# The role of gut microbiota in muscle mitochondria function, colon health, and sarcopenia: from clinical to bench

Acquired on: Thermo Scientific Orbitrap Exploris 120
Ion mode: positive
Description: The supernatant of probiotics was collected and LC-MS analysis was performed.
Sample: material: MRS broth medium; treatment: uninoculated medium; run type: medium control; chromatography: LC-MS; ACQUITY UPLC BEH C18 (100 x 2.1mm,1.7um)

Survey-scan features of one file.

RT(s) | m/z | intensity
59 | 632.4 | 1.7e6
59 | 609.4 | 5.8e5
60 | 223.1 | 1.4e6
60 | 175.1 | 7.6e6
60 | 948.1 | 5.1e6
60 | 531.8 | 4.7e6
60 | 151.1 | 4.0e6
60 | 520.3 | 4.0e6
60 | 850.5 | 4.0e6
60 | 891.6 | 3.5e6
60 | 761.4 | 2.9e6
60 | 926.6 | 2.8e6
60 | 890.5 | 1.7e6
60 | 1001.1 | 1.5e6
60 | 640.4 | 1.2e6
60 | 106.5 | 9.6e5
61 | 745.4 | 6.1e6
61 | 789.4 | 4.3e6
61 | 887.6 | 2.9e6
61 | 845.4 | 2.5e6
61 | 805.4 | 2.3e6
61 | 910.1 | 2.3e6
61 | 929.1 | 1.8e6
61 | 193.2 | 1.5e6
61 | 979.6 | 1.3e6
62 | 257.1 | 4.3e6
62 | 646.4 | 2.9e6
62 | 640.8 | 1.0e6
62 | 588.7 | 7.8e5
62 | 110.0 | 7.3e5
62 | 644.4 | 4.5e6
62 | 649.4 | 2.4e6
62 | 659.4 | 1.6e6
62 | 602.4 | 1.1e6
63 | 944.6 | 2.8e6
63 | 945.1 | 2.1e6
63 | 624.7 | 9.1e5
63 | 836.0 | 8.7e5
63 | 90.0 | 6.9e5
64 | 901.1 | 3.5e6
64 | 936.1 | 3.2e6
64 | 888.1 | 2.4e6
64 | 87.2 | 9.5e5
64 | 786.5 | 2.9e6
64 | 435.3 | 2.7e6
64 | 894.6 | 2.7e6
64 | 592.7 | 1.0e6
64 | 583.0 | 7.0e5
64 | 583.4 | 6.0e5
65 | 980.1 | 1.3e6
65 | 573.7 | 6.8e5
66 | 600.4 | 1.1e6
66 | 622.7 | 6.6e5
66 | 434.8 | 7.4e6
66 | 392.7 | 7.3e6
66 | 402.3 | 6.9e6
66 | 873.5 | 5.3e6
66 | 923.6 | 4.4e6
66 | 923.1 | 4.0e6
66 | 247.1 | 3.7e6
66 | 945.6 | 3.7e6
66 | 914.1 | 2.8e6
66 | 852.0 | 2.3e6
66 | 849.6 | 2.3e6
66 | 896.5 | 2.0e6
66 | 889.4 | 1.8e6
66 | 807.5 | 1.7e6
66 | 931.6 | 1.6e6
66 | 188.2 | 1.6e6
66 | 313.2 | 1.5e6
66 | 833.5 | 1.4e6
66 | 101.6 | 1.3e6
66 | 909.1 | 1.3e6
66 | 654.1 | 1.2e6
66 | 906.6 | 1.1e6
66 | 887.1 | 1.1e6
66 | 973.1 | 1.0e6
66 | 755.0 | 1.0e6
66 | 881.1 | 7.5e5
66 | 944.0 | 7.0e5
66 | 109.0 | 6.5e5
67 | 152.1 | 5.6e6
67 | 635.7 | 4.0e6
67 | 622.1 | 3.9e6
67 | 922.6 | 3.9e6
67 | 636.1 | 3.8e6
67 | 229.1 | 2.7e6
67 | 945.1 | 2.4e6
67 | 967.6 | 2.2e6
67 | 776.5 | 2.1e6
67 | 612.4 | 2.1e6
67 | 132.1 | 1.8e6
67 | 167.1 | 1.7e6
67 | 651.8 | 1.6e6
67 | 179.2 | 1.5e6
67 | 71.7 | 1.5e6
67 | 655.8 | 1.3e6
67 | 896.1 | 1.2e6
67 | 218.1 | 1.2e6
67 | 603.1 | 1.2e6
67 | 96.5 | 1.2e6
67 | 258.1 | 1.1e6
67 | 654.4 | 1.1e6
67 | 929.1 | 1.1e6
67 | 256.1 | 9.0e5
67 | 640.4 | 8.9e5
67 | 625.7 | 8.6e5
67 | 886.1 | 8.3e5
67 | 626.1 | 7.9e5
67 | 755.5 | 7.2e5
67 | 108.1 | 6.9e5
67 | 577.0 | 6.5e5
68 | 636.4 | 4.8e6
68 | 636.8 | 4.3e6
68 | 651.1 | 4.0e6
68 | 621.1 | 3.7e6
68 | 621.4 | 3.0e6
68 | 909.6 | 2.5e6
68 | 1004.1 | 2.4e6
68 | 195.1 | 2.1e6
68 | 820.5 | 1.9e6
68 | 467.8 | 1.7e6
68 | 73.3 | 1.4e6
68 | 777.0 | 1.2e6
68 | 932.1 | 1.2e6
68 | 120.1 | 1.1e6
68 | 669.1 | 1.1e6
68 | 260.1 | 9.6e5
68 | 654.8 | 9.1e5
68 | 907.1 | 8.6e5
68 | 293.1 | 8.6e5
68 | 639.8 | 8.4e5
68 | 119.1 | 8.2e5
68 | 931.0 | 6.9e5
68 | 311.1 | 5.3e5
68 | 958.1 | 1.8e6
68 | 588.4 | 8.2e5
69 | 617.1 | 2.0e6
70 | 650.4 | 3.4e6
70 | 973.6 | 1.2e6
70 | 939.6 | 1.1e6
70 | 943.6 | 9.9e5
70 | 995.7 | 9.6e5
70 | 625.4 | 7.1e5
70 | 757.4 | 6.6e5
70 | 254.1 | 7.6e5
70 | 598.4 | 6.9e5
71 | 456.8 | 3.2e6
71 | 246.1 | 2.9e6
71 | 414.8 | 2.8e6
71 | 946.1 | 2.0e6
71 | 415.3 | 1.7e6
71 | 315.1 | 1.4e6
71 | 799.5 | 1.3e6
71 | 611.7 | 1.0e6
71 | 603.4 | 1.0e6
71 | 637.4 | 9.6e5
71 | 178.1 | 7.4e5
71 | 764.5 | 5.3e5
72 | 184.1 | 7.5e6
72 | 916.1 | 5.0e6
72 | 737.4 | 3.8e6
72 | 902.1 | 3.4e6
72 | 617.7 | 1.7e6
72 | 972.6 | 1.5e6
72 | 902.6 | 1.5e6
72 | 641.7 | 1.4e6
72 | 244.1 | 1.4e6
72 | 929.2 | 1.2e6
72 | 954.1 | 1.0e6
72 | 150.1 | 9.2e5
72 | 995.2 | 8.6e5
72 | 666.8 | 7.6e5
72 | 160.1 | 6.4e5
72 | 205.2 | 6.1e5
72 | 891.6 | 1.4e6
72 | 197.1 | 1.0e6
72 | 209.1 | 6.0e5
72 | 206.0 | 5.8e5
73 | 377.2 | 5.1e6
73 | 650.8 | 3.2e6
73 | 674.1 | 2.6e6
73 | 675.8 | 2.5e6
73 | 865.6 | 2.5e6
73 | 267.1 | 2.4e6
73 | 378.2 | 2.3e6
73 | 673.8 | 2.2e6
73 | 612.7 | 2.0e6
73 | 821.0 | 1.9e6
73 | 479.3 | 1.8e6
73 | 629.7 | 1.8e6
73 | 368.7 | 1.6e6
73 | 874.1 | 1.5e6
73 | 666.4 | 1.5e6
73 | 929.6 | 1.3e6
73 | 475.7 | 1.2e6
73 | 951.1 | 1.2e6
73 | 930.0 | 1.2e6
73 | 669.8 | 1.1e6
73 | 358.3 | 1.1e6
